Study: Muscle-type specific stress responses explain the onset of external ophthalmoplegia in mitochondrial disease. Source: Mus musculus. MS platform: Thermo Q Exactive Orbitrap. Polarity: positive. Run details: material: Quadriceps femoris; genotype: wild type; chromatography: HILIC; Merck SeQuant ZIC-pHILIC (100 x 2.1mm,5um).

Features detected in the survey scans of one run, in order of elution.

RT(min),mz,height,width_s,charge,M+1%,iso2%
10.81,210.977,1.1e6,9,-,-,-
10.81,116.071,9.2e5,15,-,-,-
10.81,115.087,5.5e5,12,-,-,-
10.81,242.079,4.1e5,11,-,-,-
10.81,200.103,2.8e5,14,-,-,-
10.81,130.098,2.7e5,11,-,-,-
10.81,232.037,2.6e5,11,-,-,-
10.81,114.055,2.4e5,13,-,-,-
10.81,348.117,2.1e5,8,-,-,-
10.81,164.067,2.1e5,34,-,-,-
10.81,298.036,2.1e5,9,-,-,-
10.81,250.999,2.0e5,8,-,-,-
10.81,151.087,1.8e5,12,-,-,-
10.81,288.119,1.7e5,8,-,-,-
10.81,220.093,1.4e5,11,-,-,-
10.81,174.016,1.3e5,5,-,-,-
10.81,196.080,1.3e5,29,-,-,-
10.83,345.035,1.9e6,7,1,8,-
10.83,70.065,1.6e6,7,-,-,-
10.83,113.071,1.4e6,11,-,-,-
10.83,140.011,1.2e6,9,-,-,-
10.83,515.137,8.0e5,9,1,22,-
10.83,133.097,5.5e5,12,-,-,-
10.83,664.171,4.5e5,9,1,29,-
10.83,160.133,3.2e5,9,-,-,-
10.83,214.048,2.6e5,11,-,-,-
10.83,141.066,2.5e5,12,-,-,-
10.83,364.064,2.1e5,8,-,-,-
10.83,275.135,1.6e5,13,-,-,-
10.83,146.980,1.5e5,29,-,-,-
10.83,497.127,1.5e5,6,-,-,-
10.85,176.111,1.1e6,12,-,-,-
10.85,176.112,1.1e6,6,-,-,-
10.85,226.038,3.5e5,9,-,-,-
10.85,159.083,3.3e5,12,-,-,-
10.85,158.093,3.3e5,13,-,-,-
10.85,176.040,2.7e5,11,-,-,-
10.85,270.998,2.5e5,6,-,-,-
10.85,305.063,1.9e5,6,-,-,-
10.85,159.067,1.8e5,9,-,-,-
10.85,149.023,1.5e5,28,-,-,-
10.87,276.119,1.6e6,11,1,11,7
10.87,176.097,1.2e6,6,-,-,-
10.87,284.053,9.1e5,9,-,-,-
10.87,302.064,7.7e5,11,1,10,-
10.87,97.028,5.1e5,7,-,-,-
10.87,218.079,2.8e5,8,-,-,-
10.87,248.032,2.6e5,21,-,-,-
10.87,115.039,2.4e5,11,-,-,-
10.87,406.122,1.6e5,5,-,-,-
10.87,573.142,1.5e5,11,-,-,-
10.89,231.027,2.2e6,9,-,-,-
10.89,195.006,9.9e5,11,-,-,-
10.89,205.082,8.9e5,13,1,8,-
10.89,497.057,4.0e5,8,-,-,-
10.89,166.086,2.9e5,23,-,-,-
10.89,145.050,2.4e5,19,-,-,-
10.89,376.145,2.2e5,15,-,-,-
10.89,85.028,2.2e5,12,-,-,-
10.89,259.092,2.2e5,13,-,-,-
10.89,176.167,2.0e5,9,-,-,-
10.89,176.962,1.7e5,12,-,-,-
10.89,209.154,1.6e5,42,-,-,-
10.89,127.039,1.4e5,16,-,-,-
10.91,194.085,2.8e6,40,1,10,-
10.91,123.055,2.1e6,54,-,-,-
10.91,214.091,2.0e6,41,-,-,-
10.91,202.107,1.8e6,8,1,11,-
10.91,300.084,1.5e6,9,1,10,-
10.91,116.011,1.3e6,9,-,-,-
10.91,190.107,9.9e5,57,-,-,-
10.91,268.982,5.3e5,12,-,-,-
10.91,123.040,5.2e5,37,-,-,-
10.91,139.123,4.5e5,32,-,-,-
10.91,204.087,3.5e5,14,-,-,-
10.91,144.982,3.1e5,30,-,-,-
10.91,130.061,3.0e5,9,-,-,-
10.91,172.116,2.6e5,32,-,-,-
10.91,283.601,2.4e5,12,-,-,-
10.91,133.050,2.3e5,11,-,-,-
10.91,362.999,2.2e5,9,-,-,-
10.91,282.118,1.9e5,14,-,-,-
10.91,89.071,1.7e5,12,-,-,-
10.91,206.000,1.7e5,8,-,-,-
10.91,272.096,1.6e5,8,-,-,-
10.91,119.058,1.4e5,8,-,-,-
10.93,342.070,8.6e5,9,1,10,-
10.93,324.059,3.0e5,9,-,-,-
10.93,339.070,2.9e5,11,-,-,-
10.93,625.115,2.9e5,9,-,-,-
10.93,276.108,2.6e5,11,-,-,-
10.93,190.082,2.4e5,7,-,-,-
10.93,492.192,2.2e5,9,-,-,-
10.93,394.128,2.0e5,8,-,-,-
10.93,250.094,1.6e5,11,-,-,-
10.93,274.092,1.6e5,8,-,-,-
10.95,270.101,2.5e6,11,-,-,-
10.95,332.157,1.0e6,9,1,12,-
10.95,608.089,5.5e5,9,1,24,-
10.95,257.153,2.7e5,16,-,-,-
10.95,101.035,2.3e5,8,-,-,-
10.95,329.149,1.9e5,7,-,-,-
10.95,667.159,1.5e5,8,-,-,-
10.97,399.145,1.9e6,11,1,17,-
10.97,325.113,1.6e6,19,1,13,-
10.97,487.116,1.1e6,9,1,17,-
10.97,388.181,9.7e5,11,1,21,-
10.97,342.140,9.6e5,16,1,16,-
10.97,164.074,4.2e5,11,-,-,-
10.97,615.154,4.0e5,11,1,20,-
10.97,298.097,2.7e5,21,-,-,-
10.97,187.071,2.5e5,8,-,-,-
10.97,284.197,2.2e5,18,-,-,-
10.97,443.134,2.1e5,14,-,-,-
10.97,156.083,1.9e5,6,-,-,-
10.97,277.139,1.7e5,8,-,-,-
10.97,315.059,1.4e5,13,-,-,-
10.97,446.187,1.4e5,9,-,-,-
10.99,59.061,1.8e6,51,-,-,-
10.99,137.046,1.5e6,4,-,-,-
10.99,191.066,5.1e5,7,-,-,-
10.99,163.060,3.8e5,15,-,-,-
10.99,365.105,3.8e5,12,1,16,-
10.99,260.053,2.5e5,7,-,-,-
10.99,156.072,2.3e5,7,-,-,-
10.99,156.070,1.9e5,13,-,-,-
11.01,383.077,1.5e5,8,-,-,-
11.03,139.018,2.0e5,33,-,-,-
11.03,177.087,1.4e5,7,-,-,-
11.03,313.151,1.4e5,7,-,-,-
11.05,258.110,7.7e5,5,-,-,-
11.05,204.123,7.4e5,7,-,-,-
11.05,262.103,6.1e5,14,-,-,-
11.05,194.118,5.7e5,49,-,-,-
11.05,260.135,5.7e5,7,-,-,-
11.05,171.005,4.5e5,7,-,-,-
11.05,128.018,4.5e5,8,-,-,-
11.05,212.087,3.2e5,12,-,-,-
11.05,87.079,3.0e5,8,-,-,-
11.05,84.044,2.8e5,13,-,-,-
11.05,148.097,2.8e5,12,-,-,-
11.05,188.032,2.3e5,7,-,-,-
11.05,193.134,2.2e5,18,-,-,-
11.05,255.065,2.1e5,8,-,-,-
11.05,176.067,1.9e5,6,-,-,-
11.05,136.062,1.9e5,5,-,-,-
11.05,121.069,1.8e5,6,-,-,-
11.05,154.053,1.7e5,7,-,-,-
11.05,183.102,1.6e5,21,-,-,-
11.05,212.032,1.4e5,13,-,-,-
11.07,474.069,7.4e5,3,-,-,-
11.07,302.081,1.5e5,5,-,-,-
11.09,428.037,1.3e6,13,1,13,-
11.09,691.171,6.5e5,8,-,-,-
11.09,481.097,1.5e5,8,-,-,-
11.11,230.043,7.1e5,28,-,-,-
11.11,371.037,6.2e5,17,-,-,-
11.11,235.093,5.7e5,9,-,-,-
11.11,347.229,4.0e5,12,-,-,-
11.11,560.143,3.8e5,16,-,-,-
11.11,519.053,3.2e5,6,-,-,-
11.11,427.032,2.8e5,19,-,-,-
11.11,521.068,2.3e5,7,-,-,-
11.11,137.002,2.0e5,14,-,-,-
11.13,77.454,1.4e6,6,-,-,-
11.13,452.118,3.7e5,17,-,-,-
11.13,578.089,2.5e5,16,-,-,-
11.13,309.227,2.5e5,45,-,-,-
11.14,138.043,2.3e6,13,1,5,-
11.14,349.032,2.1e6,15,-,-,-
11.14,61.040,1.6e6,17,-,-,-
11.14,115.039,8.1e5,10,-,-,-
11.14,119.035,7.7e5,10,-,-,-
11.14,81.045,7.7e5,5,-,-,-
11.14,97.040,6.4e5,5,-,-,-
11.14,102.091,5.3e5,6,-,-,-
11.14,348.879,4.2e5,6,-,-,-
11.14,116.107,3.0e5,6,-,-,-
11.14,84.064,2.9e5,8,-,-,-
11.14,102.128,2.4e5,6,-,-,-
11.14,172.072,1.6e5,9,-,-,-
11.14,117.102,1.6e5,34,-,-,-
11.14,735.056,1.6e5,13,-,-,-
11.14,166.046,1.6e5,8,-,-,-
11.14,776.082,1.4e5,8,-,-,-
11.16,233.067,2.0e6,14,1,14,-
11.16,87.262,4.9e5,15,-,-,-
11.16,348.362,1.6e5,8,-,-,-
11.18,77.454,1.8e6,8,-,-,-
11.18,97.027,6.3e5,10,-,-,-
11.18,77.453,5.1e5,7,-,-,-
11.18,241.049,4.6e5,13,-,-,-
11.18,137.090,2.2e5,9,-,-,-
11.20,98.984,8.1e5,16,-,-,-
11.20,77.566,3.3e5,12,-,-,-
11.20,331.044,1.9e5,15,-,-,-
11.20,462.114,1.5e5,14,-,-,-
11.20,64.340,1.5e5,9,-,-,-
11.20,137.060,1.4e5,13,-,-,-
11.22,137.051,7.9e5,13,-,-,-
